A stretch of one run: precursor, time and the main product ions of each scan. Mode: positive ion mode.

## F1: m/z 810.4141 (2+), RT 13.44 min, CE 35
minor (≤ 15 %): m/z 722.3648	793.0750	1065.4819	1066.5353	1166.4434	1221.4451	1222.5602
intermediate (15–50 %): m/z 666.0505	681.0505	723.0149	737.6445	788.0978	801.9136	1164.4565	1165.4520
dominant (> 50 %): m/z 680.0274	736.2886	736.9349

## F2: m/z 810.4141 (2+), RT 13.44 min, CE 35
minor (≤ 15 %): m/z 666.0704	681.0047	722.4214	723.1751	788.0709	789.0607	802.6171	994.3276	1065.4541	1165.4812	1166.4443	1221.5016	1222.5352
intermediate (15–50 %): m/z 737.5557	801.7457	1164.4520
dominant (> 50 %): m/z 680.0480	736.6161

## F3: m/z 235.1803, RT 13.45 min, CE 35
minor (≤ 15 %): m/z 87.0423	166.1176	217.1125	218.9946
dominant (> 50 %): m/z 86.0387

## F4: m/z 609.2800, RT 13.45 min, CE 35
minor (≤ 15 %): m/z 196.1462	236.1267	337.2737	365.2434	366.3843	368.2183	369.2239	436.2012	437.2975	577.5025	592.2866	593.3480
intermediate (15–50 %): m/z 195.0361	578.2897
dominant (> 50 %): m/z 397.2039	398.2546	448.2856	449.2333

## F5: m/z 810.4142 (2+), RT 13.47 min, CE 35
minor (≤ 15 %): m/z 666.1124	681.0539	722.3613	723.0704	788.1057	793.4976	801.4046	802.0397	994.3464	1065.4504	1066.4164	1165.5172	1221.4956	1222.4946
intermediate (15–50 %): m/z 680.0757	737.5479	1164.4507
dominant (> 50 %): m/z 736.5804

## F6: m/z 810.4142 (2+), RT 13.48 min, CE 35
minor (≤ 15 %): m/z 665.7783	666.4644	738.0518	789.0394	793.4571	801.4444	1065.3977	1221.5269	1222.5355
intermediate (15–50 %): m/z 680.5628	722.6253	788.0865	1164.4889	1165.4478
dominant (> 50 %): m/z 679.8450	736.3973	737.0656	802.0649

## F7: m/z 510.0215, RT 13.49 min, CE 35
minor (≤ 15 %): m/z 180.1098	232.0396	339.8210	347.2953	348.1827	349.3978	363.1696	394.1486	474.2956	498.2659	500.4279
intermediate (15–50 %): m/z 259.8669	350.0084	396.2712	429.2000	491.2261	492.0807
dominant (> 50 %): m/z 429.8589

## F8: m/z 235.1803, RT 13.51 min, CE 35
minor (≤ 15 %): m/z 166.0345	219.0687
dominant (> 50 %): m/z 86.0306

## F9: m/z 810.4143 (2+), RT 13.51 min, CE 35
minor (≤ 15 %): m/z 665.8657	666.6277	680.9804	787.8142	793.1487	994.3484	1065.4358	1066.4719	1221.5455	1222.5364
intermediate (15–50 %): m/z 722.5767	788.6287	801.9722	1164.5112	1165.5034
dominant (> 50 %): m/z 680.0688	736.2839	737.1035

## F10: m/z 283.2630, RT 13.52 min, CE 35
minor (≤ 15 %): m/z 93.0519	97.1060	107.0156	111.0761	121.0487	123.1520	151.1361	155.1888	163.1938	165.1963	169.0697	177.2179	191.2013
intermediate (15–50 %): m/z 95.1270	109.1178	135.0564
dominant (> 50 %): m/z 247.1912	265.1718

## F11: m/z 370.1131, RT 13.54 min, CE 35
minor (≤ 15 %): m/z 190.0576
dominant (> 50 %): m/z 208.0197

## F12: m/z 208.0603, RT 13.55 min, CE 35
minor (≤ 15 %): m/z 163.1450	191.0177	193.0700
intermediate (15–50 %): m/z 162.0842
dominant (> 50 %): m/z 189.9626

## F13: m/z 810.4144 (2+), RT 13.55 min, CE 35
minor (≤ 15 %): m/z 665.8271	666.4813	722.3894	723.1451	788.3191	788.9695	801.5569	1065.3981	1066.4346	1221.5428	1222.5574
intermediate (15–50 %): m/z 679.8422	680.5562	737.5542	802.1943	1164.4822	1165.5272
dominant (> 50 %): m/z 736.7042

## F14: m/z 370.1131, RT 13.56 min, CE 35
minor (≤ 15 %): m/z 162.2066	189.9960
dominant (> 50 %): m/z 208.0453

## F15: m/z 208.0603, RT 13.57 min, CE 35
minor (≤ 15 %): m/z 163.0660	191.0269	192.9888
intermediate (15–50 %): m/z 162.0907
dominant (> 50 %): m/z 189.9382

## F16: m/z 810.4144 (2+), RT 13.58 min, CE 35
minor (≤ 15 %): m/z 665.8270	666.5987	680.9243	722.6525	787.8593	788.5204	793.5768	801.8245	994.4663	1065.4277	1066.4705	1165.5183	1221.4784	1222.4695
intermediate (15–50 %): m/z 680.0518	736.1531	1164.5332
dominant (> 50 %): m/z 736.8253

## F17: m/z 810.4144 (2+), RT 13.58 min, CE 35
minor (≤ 15 %): m/z 722.7792	788.1569	789.0378	794.0460	1065.3221	1066.4452	1164.4495	1166.5067	1221.5209	1222.4985
intermediate (15–50 %): m/z 666.1794	680.2247	681.0322	737.5453	801.7733	802.5735	1165.4568
dominant (> 50 %): m/z 736.7529

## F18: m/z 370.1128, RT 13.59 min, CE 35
minor (≤ 15 %): m/z 190.0501
dominant (> 50 %): m/z 208.0394

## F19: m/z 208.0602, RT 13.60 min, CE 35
minor (≤ 15 %): m/z 163.1472	191.0942
intermediate (15–50 %): m/z 162.0515
dominant (> 50 %): m/z 189.9316

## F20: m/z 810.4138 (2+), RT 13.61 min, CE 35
minor (≤ 15 %): m/z 738.0950	793.1235	1065.3698	1066.4932	1166.5092	1221.5076	1222.5413
intermediate (15–50 %): m/z 666.0582	679.7797	680.5095	722.6393	787.8171	788.5999	801.8294	1164.4102	1165.4758
dominant (> 50 %): m/z 736.3799	737.0707

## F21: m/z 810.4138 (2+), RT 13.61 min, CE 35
minor (≤ 15 %): m/z 722.6721	788.9799	994.3544	1065.4303	1066.4304	1166.5062	1221.5156	1222.5184
intermediate (15–50 %): m/z 666.1301	679.8012	736.3452	788.1686	801.8809	802.5065	1164.4573	1165.5074
dominant (> 50 %): m/z 680.5511	737.0367

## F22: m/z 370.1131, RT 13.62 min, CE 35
minor (≤ 15 %): m/z 162.1118	190.0663
dominant (> 50 %): m/z 208.0083

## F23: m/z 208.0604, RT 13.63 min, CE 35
minor (≤ 15 %): m/z 163.0328	190.9715
intermediate (15–50 %): m/z 162.0652
dominant (> 50 %): m/z 189.9344

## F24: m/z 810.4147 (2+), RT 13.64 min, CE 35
minor (≤ 15 %): m/z 681.0983	727.9319	793.6093	994.3766	1065.4703	1066.4714	1166.4954	1221.4644	1222.5479
intermediate (15–50 %): m/z 666.0473	722.6031	788.0500	801.9042	1164.4811	1165.4741
dominant (> 50 %): m/z 680.0792	736.2610	737.0897

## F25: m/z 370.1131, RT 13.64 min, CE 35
minor (≤ 15 %): m/z 146.9796	163.2088	190.1299	191.1714	289.7384	315.2173	325.2094	327.2420	335.2274	352.3946	355.1925	362.3494
intermediate (15–50 %): m/z 342.9066	353.1273
dominant (> 50 %): m/z 208.0398	209.0429

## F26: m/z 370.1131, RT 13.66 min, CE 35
minor (≤ 15 %): m/z 162.0959	190.0695
dominant (> 50 %): m/z 208.0073

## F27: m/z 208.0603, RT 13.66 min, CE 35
minor (≤ 15 %): m/z 163.0477	191.0049
intermediate (15–50 %): m/z 162.0374
dominant (> 50 %): m/z 189.9841

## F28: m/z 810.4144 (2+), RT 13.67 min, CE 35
minor (≤ 15 %): m/z 665.8752	666.6083	722.6806	723.6392	727.9216	789.0728	793.1934	1065.4746	1165.5172	1221.5510	1222.5817
intermediate (15–50 %): m/z 679.8504	680.5521	737.5320	788.0711	801.8715	1164.4163
dominant (> 50 %): m/z 736.5417

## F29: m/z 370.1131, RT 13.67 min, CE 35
minor (≤ 15 %): m/z 129.1504	147.1684	163.0783	190.0053	191.1448	259.0451	290.1756	313.2625	314.7562	325.1969	329.2644	335.2586	348.8677	352.3540
intermediate (15–50 %): m/z 343.1649	353.2231
dominant (> 50 %): m/z 208.0483	209.0503

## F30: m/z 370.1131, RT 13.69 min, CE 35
minor (≤ 15 %): m/z 162.0564	190.0209
dominant (> 50 %): m/z 207.9982

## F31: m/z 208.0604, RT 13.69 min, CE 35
minor (≤ 15 %): m/z 163.0636	191.0823
intermediate (15–50 %): m/z 162.0692
dominant (> 50 %): m/z 189.9707

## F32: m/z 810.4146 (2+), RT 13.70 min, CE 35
minor (≤ 15 %): m/z 666.1088	681.0965	722.6582	792.8487	793.5650	801.7673	994.3486	1065.3982	1066.4192	1165.4249	1166.5020	1221.4141	1222.5345
intermediate (15–50 %): m/z 737.5064	788.1518	1164.5203
dominant (> 50 %): m/z 680.0980	736.5742

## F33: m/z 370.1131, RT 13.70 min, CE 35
minor (≤ 15 %): m/z 147.0292	161.9939	163.0774	190.0360	191.0038	258.7181	286.2485	314.8357	327.1890	335.0670	343.1920	354.8264	361.9272	362.7507
intermediate (15–50 %): m/z 325.1096	353.2062
dominant (> 50 %): m/z 208.0111	209.1291

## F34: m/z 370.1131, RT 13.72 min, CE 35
minor (≤ 15 %): m/z 162.1487	190.0025
dominant (> 50 %): m/z 208.0587

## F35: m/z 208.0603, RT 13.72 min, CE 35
minor (≤ 15 %): m/z 163.1334	190.9671	192.8685
intermediate (15–50 %): m/z 162.0750
dominant (> 50 %): m/z 189.9798

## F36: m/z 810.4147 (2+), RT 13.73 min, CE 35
minor (≤ 15 %): m/z 666.1237	681.0233	722.5881	723.4809	787.8754	788.5225	793.4377	1065.4541	1066.4803	1165.5234	1166.4559	1221.5358	1222.5515
intermediate (15–50 %): m/z 737.4849	801.7966	1164.4564
dominant (> 50 %): m/z 680.0496	736.5939

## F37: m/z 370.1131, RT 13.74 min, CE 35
minor (≤ 15 %): m/z 129.1128	147.0374	190.1937	191.1165	196.1867	223.8849	256.1651	258.9802	290.2924	296.6816	315.0722	355.1743	361.9995
intermediate (15–50 %): m/z 325.1608	343.1543	353.1617
dominant (> 50 %): m/z 208.0821	209.0310

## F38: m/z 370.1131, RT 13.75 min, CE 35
minor (≤ 15 %): m/z 162.0972	190.0014
dominant (> 50 %): m/z 208.0463

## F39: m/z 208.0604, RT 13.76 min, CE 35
minor (≤ 15 %): m/z 163.0434	167.0656	186.1571	191.0466	193.0133
intermediate (15–50 %): m/z 162.0632
dominant (> 50 %): m/z 189.9897

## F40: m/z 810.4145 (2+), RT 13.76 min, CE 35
minor (≤ 15 %): m/z 665.8508	666.6224	737.9791	788.4468	793.2440	994.4119	1065.4346	1221.5056	1222.4762
intermediate (15–50 %): m/z 679.8444	680.6816	722.6401	787.8331	801.8118	1164.4954	1165.5013
dominant (> 50 %): m/z 736.3167	737.0086

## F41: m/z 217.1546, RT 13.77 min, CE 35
minor (≤ 15 %): m/z 118.0994	188.8979
intermediate (15–50 %): m/z 171.0880	199.0388
dominant (> 50 %): m/z 72.0524

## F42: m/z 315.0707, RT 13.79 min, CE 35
minor (≤ 15 %): m/z 126.9846	154.0240	170.9978	278.9759
intermediate (15–50 %): m/z 297.0514
dominant (> 50 %): m/z 153.0151

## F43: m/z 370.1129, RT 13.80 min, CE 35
minor (≤ 15 %): m/z 162.1341	190.0201	323.9596	328.0503	341.2533	352.1818
dominant (> 50 %): m/z 208.0619

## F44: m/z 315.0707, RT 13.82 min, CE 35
minor (≤ 15 %): m/z 127.1064	154.0871	171.0237	279.0411
intermediate (15–50 %): m/z 297.0044
dominant (> 50 %): m/z 152.9918

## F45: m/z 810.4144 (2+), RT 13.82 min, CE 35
minor (≤ 15 %): m/z 788.5739	793.5716	994.3738	1065.4275	1066.4722	1166.5303	1221.5249	1222.5294
intermediate (15–50 %): m/z 666.0914	679.8297	680.5900	722.5996	787.8670	802.0204	1164.4963	1165.4585
dominant (> 50 %): m/z 736.3866	737.1000

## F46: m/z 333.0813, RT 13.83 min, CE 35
minor (≤ 15 %): m/z 171.0139	201.0356	296.9397
dominant (> 50 %): m/z 314.9989

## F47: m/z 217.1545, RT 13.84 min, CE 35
minor (≤ 15 %): m/z 118.1522	161.1317	188.9698	207.8631
intermediate (15–50 %): m/z 171.1721	199.0079
dominant (> 50 %): m/z 72.0383

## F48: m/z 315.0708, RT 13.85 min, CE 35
minor (≤ 15 %): m/z 126.9994	145.0173	154.0311	248.7424	279.1178
intermediate (15–50 %): m/z 171.0092	297.0360
dominant (> 50 %): m/z 153.0219

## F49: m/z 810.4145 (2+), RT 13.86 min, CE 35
minor (≤ 15 %): m/z 723.5035	793.1116	994.2742	1065.4226	1066.4435	1166.5303	1222.5242
intermediate (15–50 %): m/z 666.0934	680.5631	722.5937	788.0938	801.8172	1164.4744	1165.5278	1221.4802
dominant (> 50 %): m/z 679.8476	736.3224	737.1206

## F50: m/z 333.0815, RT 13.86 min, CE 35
minor (≤ 15 %): m/z 171.1912	201.0930	287.1732	296.8817	313.1592
dominant (> 50 %): m/z 315.0496

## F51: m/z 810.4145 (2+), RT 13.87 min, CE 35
minor (≤ 15 %): m/z 665.8500	666.5578	681.0710	722.3779	723.0703	788.9979	793.7057	1065.4153	1066.4475	1221.4952	1222.5309
intermediate (15–50 %): m/z 737.4839	788.2320	1164.4354	1165.5267
dominant (> 50 %): m/z 680.1413	736.6524	802.1073

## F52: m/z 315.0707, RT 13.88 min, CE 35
minor (≤ 15 %): m/z 109.1016	127.1199	144.9874	154.0098	279.1322	298.1499
intermediate (15–50 %): m/z 171.0537	297.0452
dominant (> 50 %): m/z 152.9710

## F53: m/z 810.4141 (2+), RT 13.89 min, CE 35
minor (≤ 15 %): m/z 666.0853	681.0982	722.6550	727.6819	787.8410	788.6445	793.5668	801.7722	994.3732	1065.4473	1066.4321	1165.5104	1221.5686	1222.5760
intermediate (15–50 %): m/z 737.5864	1164.4644
dominant (> 50 %): m/z 680.1062	736.5776

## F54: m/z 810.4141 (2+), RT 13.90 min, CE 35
minor (≤ 15 %): m/z 722.3024	723.0643	738.0787	793.2548	794.0662	994.4547	1065.3821	1166.5000	1221.4672
intermediate (15–50 %): m/z 666.0667	681.0714	788.1146	1164.4716	1165.5118
dominant (> 50 %): m/z 680.0719	736.4207	737.0464	801.9619

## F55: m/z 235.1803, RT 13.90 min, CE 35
minor (≤ 15 %): m/z 151.0638	191.0883	218.0491	219.1119	221.0168
intermediate (15–50 %): m/z 87.0795
dominant (> 50 %): m/z 86.0660	166.1059

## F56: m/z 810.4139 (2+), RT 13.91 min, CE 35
minor (≤ 15 %): m/z 737.9914	787.8388	793.3667	801.4600	802.0656	1065.4587	1066.5076	1222.5280
intermediate (15–50 %): m/z 666.0163	722.5906	788.5919	1164.4543	1165.4797	1221.5168
dominant (> 50 %): m/z 679.7718	680.5059	736.4022	737.0489

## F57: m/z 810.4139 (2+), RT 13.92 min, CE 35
minor (≤ 15 %): m/z 665.8050	666.4686	681.3672	722.3601	723.0173	738.0466	788.9449	1065.4889	1221.4962	1222.5227
intermediate (15–50 %): m/z 679.8226	680.5184	788.0642	1164.4705	1165.5271
dominant (> 50 %): m/z 736.3978	737.0596	801.9513

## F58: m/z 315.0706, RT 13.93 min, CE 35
minor (≤ 15 %): m/z 108.9888	126.9842	144.9528	154.0972	279.0595	286.0749	296.3113	298.0979
intermediate (15–50 %): m/z 171.0012	297.0765
dominant (> 50 %): m/z 153.0226

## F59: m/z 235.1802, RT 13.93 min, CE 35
minor (≤ 15 %): m/z 151.0516	191.1010	218.1040	219.1694	221.1219
intermediate (15–50 %): m/z 87.0818
dominant (> 50 %): m/z 166.1117

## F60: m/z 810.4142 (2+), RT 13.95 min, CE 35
minor (≤ 15 %): m/z 665.8841	666.5671	728.0013	737.8235	789.0538	793.0757	1065.3970	1066.4978	1221.4244	1222.5349
intermediate (15–50 %): m/z 722.5840	788.0094	801.7943	1164.4402	1165.5026
dominant (> 50 %): m/z 680.1992	736.3308	737.0444

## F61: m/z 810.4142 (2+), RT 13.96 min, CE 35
minor (≤ 15 %): m/z 722.3348	723.1331	738.1072	789.0568	793.9911	802.5093	1065.3928	1066.4652	1221.5034
intermediate (15–50 %): m/z 666.0703	679.7992	788.1106	801.7321	1164.4819	1165.4963
dominant (> 50 %): m/z 680.5748	736.3568	737.0626

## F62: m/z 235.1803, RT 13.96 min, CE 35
minor (≤ 15 %): m/z 87.0476	166.0633	217.0828	218.0564
dominant (> 50 %): m/z 86.0638

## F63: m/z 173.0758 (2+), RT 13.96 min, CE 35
minor (≤ 15 %): m/z 127.1529	131.0544	132.0716
dominant (> 50 %): m/z 150.0539

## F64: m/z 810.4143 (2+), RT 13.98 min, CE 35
minor (≤ 15 %): m/z 665.8812	666.5779	722.3603	788.8840	801.4732	1066.4492	1221.5254
intermediate (15–50 %): m/z 679.8282	723.2009	737.5629	787.9406	802.0946	1065.3850	1164.4429	1165.4613
dominant (> 50 %): m/z 680.5939	736.3390	736.9567

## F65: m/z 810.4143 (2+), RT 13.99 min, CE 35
minor (≤ 15 %): m/z 666.1229	722.6583	738.0404	793.2215	801.3819	994.4097	1065.4445	1066.5276	1165.4868	1221.5203	1222.6206
intermediate (15–50 %): m/z 679.8885	680.6037	737.4289	788.1011	802.0679	1164.4850
dominant (> 50 %): m/z 736.5937

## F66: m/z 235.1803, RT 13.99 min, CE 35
minor (≤ 15 %): m/z 87.0780	166.1207	217.0911
dominant (> 50 %): m/z 86.0790

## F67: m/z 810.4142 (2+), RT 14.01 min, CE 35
minor (≤ 15 %): m/z 665.8973	666.6271	727.7352	793.5233	994.3810	1065.4397	1066.4480	1221.4368	1222.5651
intermediate (15–50 %): m/z 680.5371	722.6025	788.0583	801.7800	1164.4459	1165.4890
dominant (> 50 %): m/z 679.8692	736.3187	737.1307

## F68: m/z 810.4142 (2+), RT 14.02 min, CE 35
minor (≤ 15 %): m/z 722.4031	723.1320	738.0690	793.1865	994.3703	1065.4348	1221.5203	1222.5596
intermediate (15–50 %): m/z 666.0612	681.0892	787.8679	788.5549	1164.4343	1165.5525
dominant (> 50 %): m/z 680.1033	736.3822	737.0812	801.9424

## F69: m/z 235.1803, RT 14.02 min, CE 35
minor (≤ 15 %): m/z 87.0590	166.0533	217.0698	219.2784
dominant (> 50 %): m/z 86.0536

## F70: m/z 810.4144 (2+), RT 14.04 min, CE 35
minor (≤ 15 %): m/z 665.8741	666.5521	727.6705	789.1095	793.1845	1065.4248	1066.4156	1165.5385	1221.4299	1222.4984
intermediate (15–50 %): m/z 679.8825	680.5613	722.8192	737.5552	788.0796	801.9362	1164.4502
dominant (> 50 %): m/z 736.5374

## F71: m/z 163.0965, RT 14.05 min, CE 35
minor (≤ 15 %): m/z 89.1098	101.0018	116.0302	119.9717	121.0547	126.9616	135.0037	146.9662
intermediate (15–50 %): m/z 107.1333
dominant (> 50 %): m/z 144.9745

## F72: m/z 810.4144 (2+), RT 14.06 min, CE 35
minor (≤ 15 %): m/z 722.4340	723.0764	738.0051	788.6108	793.3234	802.5228	1065.4548	1221.5603	1222.5023
intermediate (15–50 %): m/z 666.1150	679.7987	680.4978	787.8561	801.7889	1164.4778	1165.4956
dominant (> 50 %): m/z 736.3242	737.0194

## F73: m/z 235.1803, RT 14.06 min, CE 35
minor (≤ 15 %): m/z 151.0320	221.1308
intermediate (15–50 %): m/z 87.0904
dominant (> 50 %): m/z 86.1032	166.0994

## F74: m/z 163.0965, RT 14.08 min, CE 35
minor (≤ 15 %): m/z 89.0224	101.0784	119.1427	119.9792	121.1290	135.0260
intermediate (15–50 %): m/z 107.0511
dominant (> 50 %): m/z 144.9396

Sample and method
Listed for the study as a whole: Jatropha curcas, blank sample
Mass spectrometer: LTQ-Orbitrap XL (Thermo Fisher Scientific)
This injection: tissue: fruit; dev stage: stage 1 (female flower-buds); isolate: KDRI2022_SE15_JC0001; organism: Jatropha curcas
Dataset: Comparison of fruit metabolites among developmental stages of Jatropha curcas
